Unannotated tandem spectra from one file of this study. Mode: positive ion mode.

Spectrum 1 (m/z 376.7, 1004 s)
-----
118.0	50;
131.9	63;
201.1	73;
229.0	54;
229.9	1000;
239.1	48;
243.0	53;
245.1	196;
249.0	79;
253.7	53;
260.1	72;
261.0	938;
262.0	254;
276.3	52;
285.9	140;
316.2	60;
317.1	84;
327.2	70;
331.0	50;
333.2	53;
341.3	81;
345.3	100;
357.1	278;
358.1	360;
359.1	484;
360.1	108;
366.3	65;
368.3	139
-----

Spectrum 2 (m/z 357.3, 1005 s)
-----
131.0	153;
175.1	115;
189.2	214;
198.1	64;
204.0	199;
207.2	221;
210.5	144;
211.1	171;
211.8	163;
226.9	597;
227.8	267;
230.2	804;
232.9	159;
242.9	407;
245.0	266;
248.0	533;
267.9	624;
270.2	210;
284.1	232;
291.6	318;
315.2	291;
318.9	142;
320.9	83;
329.4	406;
330.4	815;
339.2	299;
340.0	1000;
340.6	257
-----

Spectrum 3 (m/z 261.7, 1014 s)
-----
80.8	50;
83.9	159;
85.9	66;
129.0	88;
130.1	53;
131.9	83;
135.9	465;
148.0	116;
155.1	82;
175.1	56;
180.4	151;
200.9	1000;
202.0	386;
203.1	70;
215.0	80;
216.1	67;
217.0	223;
218.1	69;
219.1	68;
225.0	99;
233.0	617;
239.1	55;
242.1	47;
243.0	451;
244.0	348;
245.1	69;
251.6	83;
252.4	72
-----

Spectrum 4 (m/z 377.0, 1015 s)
-----
131.9	89;
194.1	34;
230.0	608;
231.1	83;
243.9	40;
245.0	296;
246.0	39;
248.1	55;
249.0	70;
254.5	47;
259.2	68;
261.0	1000;
262.0	188;
285.4	38;
286.2	92;
304.6	30;
315.9	41;
317.0	88;
332.1	56;
333.0	30;
341.0	62;
345.4	52;
358.1	373;
359.1	324;
360.1	126;
366.6	124;
367.2	122;
368.4	86
-----

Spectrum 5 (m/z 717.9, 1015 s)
-----
283.2	22;
284.2	31;
319.2	654;
320.3	458;
321.2	56;
397.3	339;
398.2	597;
399.3	87;
401.2	268;
402.3	309;
403.3	52;
485.3	21;
515.4	207;
516.4	577;
517.4	81;
520.4	26;
597.4	176;
598.4	1000;
599.4	138;
698.3	33;
699.3	32
-----

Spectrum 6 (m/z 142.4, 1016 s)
-----
73.9	82;
74.9	143;
95.9	95;
96.9	1000;
97.8	24;
100.9	245;
123.9	74;
124.9	39;
130.1	27;
134.5	43
-----

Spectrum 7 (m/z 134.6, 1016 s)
-----
56.9	163;
68.9	44;
72.9	40;
83.9	55;
85.1	35;
92.5	809;
95.0	85;
106.5	1000;
107.5	23;
111.8	242;
112.3	23;
113.4	196;
115.3	91;
120.4	159;
122.2	217;
124.8	33
-----

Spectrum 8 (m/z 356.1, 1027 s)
-----
128.9	164;
130.0	271;
146.9	376;
174.8	78;
176.0	59;
181.0	70;
208.1	151;
209.0	134;
226.2	48;
240.0	87;
253.1	56;
256.2	81;
258.0	55;
285.2	94;
292.1	52;
293.1	60;
296.0	52;
298.0	77;
309.2	92;
310.2	179;
311.2	142;
312.3	76;
325.2	88;
337.0	757;
338.1	1000;
339.0	333;
345.3	72;
346.8	92
-----

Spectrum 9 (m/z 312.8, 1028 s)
-----
132.1	126;
185.1	112;
195.0	112;
196.9	1000;
200.2	102;
212.0	73;
213.0	198;
215.1	77;
221.8	103;
238.0	108;
243.2	150;
252.0	118;
253.1	96;
267.1	137;
268.1	147;
269.1	74;
271.1	66;
276.2	81;
282.1	162;
283.0	68;
284.9	205;
289.2	83;
294.1	908;
295.1	966;
296.2	165;
302.6	67;
303.2	105;
303.8	188
-----

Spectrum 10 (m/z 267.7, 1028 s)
-----
135.9	1000;
150.0	20;
164.8	71;
203.0	792;
204.0	81;
208.9	31;
221.0	23;
224.1	39;
237.2	24;
239.1	32;
249.0	255;
250.1	142;
251.0	23
-----

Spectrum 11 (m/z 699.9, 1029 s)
-----
201.1	166;
267.1	79;
285.2	42;
303.2	657;
304.3	93;
319.2	554;
320.2	114;
367.4	70;
381.2	1000;
382.3	167;
385.3	694;
386.3	120;
397.2	59;
401.2	298;
402.3	62;
499.4	496;
500.4	97;
515.4	145;
581.3	786;
582.4	217;
597.3	29;
654.2	41;
655.2	43;
656.3	28;
680.2	80;
681.3	196;
682.3	101;
683.3	51
-----

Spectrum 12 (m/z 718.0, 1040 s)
-----
283.1	20;
284.1	25;
319.2	695;
320.2	492;
321.2	47;
397.3	386;
398.2	627;
399.2	87;
401.3	338;
402.2	341;
403.2	58;
515.3	235;
516.3	608;
517.4	103;
597.3	214;
598.3	1000;
599.4	149;
698.4	26
-----

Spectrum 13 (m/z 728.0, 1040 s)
-----
267.2	78;
283.2	27;
285.2	24;
303.2	347;
319.2	667;
327.3	37;
385.2	436;
401.2	389;
409.2	831;
425.2	66;
484.4	33;
519.4	30;
526.4	104;
527.3	660;
543.5	83;
598.2	24;
608.4	93;
609.3	1000;
610.4	30;
613.4	29;
625.4	39;
626.4	78;
627.4	30;
691.4	39;
708.4	92;
709.4	322;
710.3	90;
711.4	45
-----

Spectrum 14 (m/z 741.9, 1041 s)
-----
319.2	46;
423.2	51;
425.2	37;
426.2	43;
440.3	43;
441.1	30;
454.1	110;
523.3	60;
539.5	50;
540.3	554;
541.4	61;
554.3	106;
594.3	138;
621.4	53;
622.3	682;
623.4	188;
624.4	87;
639.3	92;
640.3	319;
641.3	40;
654.4	40;
687.4	47;
696.5	38;
704.4	37;
705.4	157;
722.4	385;
723.4	1000;
724.4	93
-----

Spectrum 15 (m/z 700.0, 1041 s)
-----
201.0	291;
267.0	68;
283.2	52;
285.1	47;
303.2	753;
304.3	110;
319.2	1000;
320.4	121;
381.2	950;
382.2	209;
383.2	374;
385.2	725;
386.2	129;
397.4	120;
401.2	481;
499.4	490;
500.4	192;
501.5	340;
515.4	146;
553.0	48;
581.4	741;
582.4	295;
583.3	304;
680.3	75;
681.2	129;
681.8	56;
682.4	151;
683.3	95
-----

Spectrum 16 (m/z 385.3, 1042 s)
-----
121.9	24;
137.0	21;
154.1	20;
168.0	28;
183.2	62;
184.6	21;
185.2	235;
201.0	291;
202.4	31;
267.1	1000;
268.2	102;
283.2	44;
284.2	38;
285.1	138;
286.2	23;
340.4	22;
367.4	47;
368.0	24
-----

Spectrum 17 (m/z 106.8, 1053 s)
-----
59.8	1000;
78.9	60;
83.0	33;
85.4	28;
86.5	42;
87.9	289;
89.0	76;
91.9	74;
92.5	65;
93.2	34;
94.3	188;
94.9	45;
95.4	77;
96.9	37;
97.8	103;
103.5	151;
104.6	29;
106.9	28
-----

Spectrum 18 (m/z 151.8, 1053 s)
-----
70.9	71;
80.8	290;
94.8	38;
103.9	33;
104.9	179;
106.0	30;
108.0	24;
108.9	34;
109.8	1000;
123.0	31;
127.8	305;
130.4	252;
133.0	115;
133.9	700;
134.9	70;
139.2	995;
140.1	31;
141.9	86;
148.0	23
-----

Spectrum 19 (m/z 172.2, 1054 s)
-----
84.9	37;
100.0	45;
112.0	26;
125.0	87;
125.9	106;
127.0	37;
129.0	26;
130.0	38;
143.0	43;
143.9	25;
150.9	29;
152.9	1000;
153.9	276;
155.0	122;
158.4	33
-----

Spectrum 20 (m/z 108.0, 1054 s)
-----
59.2	192;
60.0	118;
60.9	129;
64.4	106;
78.9	1000;
79.9	903;
86.4	620;
87.1	131;
88.9	296;
91.1	344;
94.5	48;
95.3	663;
96.1	485;
97.0	214;
97.9	748;
98.6	340;
99.3	569;
100.8	209;
102.2	242;
103.7	777;
104.8	216;
108.1	117
-----

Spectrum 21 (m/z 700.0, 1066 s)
-----
201.0	167;
267.1	122;
268.1	51;
303.2	732;
304.2	130;
319.2	743;
320.3	95;
367.3	76;
381.3	982;
382.2	298;
385.2	874;
386.2	144;
397.3	99;
401.2	406;
402.3	86;
499.4	704;
500.4	168;
515.3	211;
516.4	58;
553.1	48;
581.4	1000;
582.4	304;
583.4	55;
595.3	54;
680.3	76;
681.3	213;
682.3	118;
683.3	86
-----

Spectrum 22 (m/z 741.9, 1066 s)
-----
319.2	558;
385.3	35;
401.2	399;
423.3	663;
425.2	58;
440.3	73;
454.1	75;
519.3	45;
539.5	63;
540.4	572;
541.4	629;
554.1	127;
555.3	37;
594.5	143;
621.5	55;
622.4	635;
623.4	807;
624.4	141;
639.4	114;
640.4	341;
641.4	87;
654.3	52;
696.6	45;
705.4	226;
706.4	69;
722.5	434;
723.4	1000;
724.4	290
-----

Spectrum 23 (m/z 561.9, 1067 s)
-----
165.1	41;
183.0	48;
201.0	469;
202.0	60;
243.1	772;
244.0	106;
319.2	1000;
320.2	136;
361.2	606;
362.2	71;
401.2	225;
402.2	34;
415.0	21;
443.2	874;
444.2	134;
518.3	21;
525.2	31;
542.3	60;
543.2	83;
544.2	59
-----

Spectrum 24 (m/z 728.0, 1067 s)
-----
267.1	90;
285.1	57;
303.2	322;
319.2	599;
367.3	34;
385.2	398;
401.2	291;
409.2	559;
425.2	65;
519.4	35;
526.4	117;
527.4	639;
543.4	98;
579.5	34;
580.2	46;
608.4	162;
609.4	1000;
613.3	45;
625.4	33;
626.4	96;
627.4	55;
640.3	36;
653.3	56;
691.2	55;
708.5	156;
709.4	343;
710.4	132;
711.3	55
-----

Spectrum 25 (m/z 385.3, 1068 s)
-----
166.1	29;
167.5	45;
168.2	42;
183.1	21;
185.1	372;
201.0	254;
202.1	33;
267.2	1000;
268.2	135;
283.2	23;
285.3	121;
367.4	20
-----

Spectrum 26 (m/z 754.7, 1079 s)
-----
425.2	36;
437.2	40;
439.2	41;
454.2	144;
455.2	71;
537.2	102;
553.4	192;
554.3	688;
555.3	43;
568.4	57;
607.4	71;
608.3	54;
635.4	195;
636.3	696;
637.4	198;
638.4	68;
650.2	60;
653.4	607;
654.4	344;
668.4	43;
708.4	44;
709.5	38;
718.4	57;
719.4	157;
735.5	182;
736.5	536;
737.4	1000;
738.4	59
-----

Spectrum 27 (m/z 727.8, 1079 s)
-----
267.2	85;
283.2	40;
303.2	473;
319.1	733;
320.3	49;
367.2	36;
385.2	480;
386.2	48;
401.2	461;
402.3	62;
409.2	979;
410.3	84;
425.4	59;
519.5	51;
526.4	57;
527.4	684;
528.5	110;
543.5	81;
580.2	32;
608.4	115;
609.4	1000;
610.3	158;
613.4	46;
626.4	46;
708.3	69;
709.4	251;
710.5	154;
711.4	32
-----

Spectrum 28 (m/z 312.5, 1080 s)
-----
195.1	112;
197.1	207;
198.1	58;
200.1	91;
211.0	62;
212.1	65;
213.1	95;
214.0	93;
221.0	100;
222.0	57;
251.0	76;
252.0	101;
253.0	81;
253.6	57;
265.1	159;
266.1	127;
267.0	222;
268.1	188;
269.1	113;
281.1	60;
282.0	106;
283.1	93;
284.9	129;
293.1	1000;
294.1	814;
295.1	319;
302.2	123;
302.8	174
-----

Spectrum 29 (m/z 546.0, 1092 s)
-----
201.1	355;
202.2	55;
227.1	810;
228.2	62;
301.2	60;
303.2	226;
319.2	1000;
320.2	124;
345.2	688;
346.1	62;
361.2	103;
365.1	56;
366.0	83;
385.2	197;
399.1	98;
401.2	362;
402.2	73;
425.2	92;
426.3	151;
427.2	546;
428.2	93;
484.4	83;
502.2	64;
526.3	111;
527.3	434;
528.3	285;
529.2	66;
530.2	76
-----

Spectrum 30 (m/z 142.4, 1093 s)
-----
73.9	70;
74.9	122;
95.9	89;
96.9	1000;
97.8	25;
100.9	237;
123.9	92;
124.9	44;
130.3	22;
134.4	51
-----

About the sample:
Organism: Streptomyces coelicolor
Acquired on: LTQ FT
Preparation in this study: nanoDESI-MS directly from colonies on agar; polar and non-polar extraction solvents; LTQ FT instrument.
Treatment: untreated control
Time: day 2
Material: colony on agar
Method: nanoDESI-MS polar
Project: Streptomyces coelicolor vs. bacterial signaling molecules
Repository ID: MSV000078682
